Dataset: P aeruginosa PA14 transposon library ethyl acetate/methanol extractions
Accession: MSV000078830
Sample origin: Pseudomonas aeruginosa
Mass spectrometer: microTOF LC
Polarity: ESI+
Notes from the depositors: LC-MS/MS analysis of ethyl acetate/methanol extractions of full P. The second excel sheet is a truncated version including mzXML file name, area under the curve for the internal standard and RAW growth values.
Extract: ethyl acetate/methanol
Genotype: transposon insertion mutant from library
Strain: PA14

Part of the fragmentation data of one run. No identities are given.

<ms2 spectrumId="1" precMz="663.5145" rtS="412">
<Mz>327.082 383.138 439.204 440.211 495.269 496.272 551.328 552.338 607.399 608.400</Mz>
<relInt>251 290 470 137 999 385 620 211 288 275</relInt>
</ms2>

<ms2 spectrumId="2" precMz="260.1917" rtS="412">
<Mz>147.070 175.065 176.077 177.076 186.098 188.072 191.930 199.870 243.174 258.155</Mz>
<relInt>164 999 207 214 228 278 157 186 186 157</relInt>
</ms2>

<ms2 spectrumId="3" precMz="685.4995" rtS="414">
<Mz>235.063 259.955 359.068 497.273 608.903 643.298 644.309 645.299 661.308 683.241</Mz>
<relInt>89 95 92 92 143 999 320 181 114 178</relInt>
</ms2>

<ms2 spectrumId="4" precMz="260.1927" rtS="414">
<Mz>147.072 159.073 162.058 175.069 176.071 186.061 188.075 198.091</Mz>
<relInt>417 116 199 999 175 320 233 136</relInt>
</ms2>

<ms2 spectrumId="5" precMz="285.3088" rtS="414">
<Mz>104.054 130.075 146.074 147.069 175.066 186.059 188.072 198.100 200.079 228.157</Mz>
<relInt>204 148 209 199 438 999 265 148 143 189</relInt>
</ms2>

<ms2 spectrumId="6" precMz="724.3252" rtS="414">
<Mz>381.077 399.090 415.112 667.208 683.238 684.245 685.236 685.442 686.242 686.445</Mz>
<relInt>65 73 69 144 999 236 509 971 102 222</relInt>
</ms2>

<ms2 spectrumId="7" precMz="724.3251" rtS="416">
<Mz>333.039 359.055 667.206 669.225 683.242 684.249 685.243 685.446 686.239 686.446</Mz>
<relInt>85 103 201 81 999 338 402 720 118 175</relInt>
</ms2>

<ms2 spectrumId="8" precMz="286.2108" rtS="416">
<Mz>159.070 174.063 175.069 184.076 186.064 188.079 200.080 202.090 228.139 270.189</Mz>
<relInt>245 404 540 141 999 908 141 241 159 191</relInt>
</ms2>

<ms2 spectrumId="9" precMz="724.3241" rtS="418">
<Mz>333.040 415.122 417.117 667.208 683.241 684.243 685.236 685.440 686.250 686.443</Mz>
<relInt>112 97 77 155 999 379 462 491 158 175</relInt>
</ms2>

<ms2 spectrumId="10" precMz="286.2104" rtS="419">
<Mz>147.071 159.070 174.060 175.068 176.079 186.062 187.066 188.071 189.082 270.199</Mz>
<relInt>307 177 141 611 152 999 138 146 146 90</relInt>
</ms2>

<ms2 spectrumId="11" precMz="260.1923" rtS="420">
<Mz>79.059 104.048 146.069 147.077 159.075 175.070 176.070 187.071 188.079 258.162</Mz>
<relInt>184 258 247 184 287 999 253 166 247 620</relInt>
</ms2>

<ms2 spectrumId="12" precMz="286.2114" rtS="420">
<Mz>146.063 159.077 174.054 175.068 176.070 186.064 187.065 188.077 198.100 202.091</Mz>
<relInt>228 180 117 936 168 999 114 250 177 174</relInt>
</ms2>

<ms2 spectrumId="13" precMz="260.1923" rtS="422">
<Mz>130.067 146.070 147.075 151.124 162.061 175.067 188.076 189.081 216.107 258.156</Mz>
<relInt>105 175 250 101 125 999 260 331 108 105</relInt>
</ms2>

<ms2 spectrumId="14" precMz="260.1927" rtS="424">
<Mz>146.066 147.074 159.069 160.079 162.057 175.069 176.066 186.060 187.065 258.156</Mz>
<relInt>130 316 95 73 158 999 203 390 75 178</relInt>
</ms2>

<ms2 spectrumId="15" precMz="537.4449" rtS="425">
<Mz>188.021 203.119 222.111 222.187 258.159 260.170 286.182 408.259 434.052 520.465</Mz>
<relInt>640 743 999 717 922 691 871 768 794 691</relInt>
</ms2>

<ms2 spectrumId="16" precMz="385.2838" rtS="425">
<Mz>77.021 102.018 118.977 160.999 161.998 162.992 273.126 274.128 275.121 308.258</Mz>
<relInt>30 156 41 768 36 64 999 145 86 26</relInt>
</ms2>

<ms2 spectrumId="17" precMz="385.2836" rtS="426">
<Mz>102.016 118.980 160.999 162.000 162.996 273.125 274.129 275.121</Mz>
<relInt>318 58 588 49 77 999 119 82</relInt>
</ms2>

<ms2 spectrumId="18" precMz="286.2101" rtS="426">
<Mz>146.064 147.070 162.057 172.081 174.053 175.066 176.077 186.059 188.074 198.098</Mz>
<relInt>356 249 216 239 152 717 173 999 244 193</relInt>
</ms2>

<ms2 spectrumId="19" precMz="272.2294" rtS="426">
<Mz>159.071 160.080 168.082 172.079 173.079 184.080 185.089 198.098 228.098 270.185</Mz>
<relInt>999 163 126 340 111 503 461 102 102 692</relInt>
</ms2>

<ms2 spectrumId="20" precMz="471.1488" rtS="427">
<Mz>115.140 116.061 128.140 163.154 172.120 173.117 190.177 270.008 429.336 469.388</Mz>
<relInt>108 160 132 143 640 143 108 97 94 999</relInt>
</ms2>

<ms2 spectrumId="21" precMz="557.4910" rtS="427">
<Mz>196.077 220.140 256.145 260.170 270.186 290.166 310.320 517.372 554.371 555.362</Mz>
<relInt>371 596 338 387 435 451 403 371 999 774</relInt>
</ms2>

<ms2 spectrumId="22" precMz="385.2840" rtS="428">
<Mz>102.017 118.977 160.999 161.997 162.993 231.107 273.124 274.125 275.120</Mz>
<relInt>295 81 632 38 70 27 999 185 74</relInt>
</ms2>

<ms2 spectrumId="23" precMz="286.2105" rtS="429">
<Mz>146.065 147.072 159.072 175.067 186.059 187.067 188.076 189.077 247.175 284.337</Mz>
<relInt>93 145 74 534 999 105 213 171 74 64</relInt>
</ms2>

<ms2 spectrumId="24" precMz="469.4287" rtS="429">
<Mz>116.058 172.118 180.083 282.251 311.297 328.337 368.358 420.349 445.331 467.425</Mz>
<relInt>487 999 325 211 162 179 179 203 219 260</relInt>
</ms2>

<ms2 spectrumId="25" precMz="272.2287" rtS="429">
<Mz>159.071 160.079 172.076 173.087 175.067 184.078 185.083 186.086 187.095 270.191</Mz>
<relInt>999 285 391 180 183 903 503 251 129 622</relInt>
</ms2>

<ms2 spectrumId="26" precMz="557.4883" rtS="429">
<Mz>135.005 211.080 271.192 292.167 301.214 311.308 515.343 521.336 554.342 554.563</Mz>
<relInt>842 920 605 999 736 578 552 894 789 815</relInt>
</ms2>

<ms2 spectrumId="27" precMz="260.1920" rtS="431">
<Mz>146.065 147.070 159.075 173.087 175.066 176.073 186.058 188.073 189.075 190.084</Mz>
<relInt>229 224 277 85 999 100 85 249 85 95</relInt>
</ms2>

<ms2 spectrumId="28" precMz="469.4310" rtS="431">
<Mz>116.058 172.117 201.133 219.213 286.045 311.297 414.255 425.448 426.342 467.339</Mz>
<relInt>352 999 158 112 296 112 199 112 102 148</relInt>
</ms2>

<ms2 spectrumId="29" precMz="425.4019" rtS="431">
<Mz>137.139 303.375 423.326</Mz>
<relInt>593 406 999</relInt>
</ms2>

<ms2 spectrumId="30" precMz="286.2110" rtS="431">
<Mz>125.142 146.062 147.067 174.057 175.065 186.058 187.072 188.072 198.093 202.086</Mz>
<relInt>135 209 204 145 999 867 145 299 119 137</relInt>
</ms2>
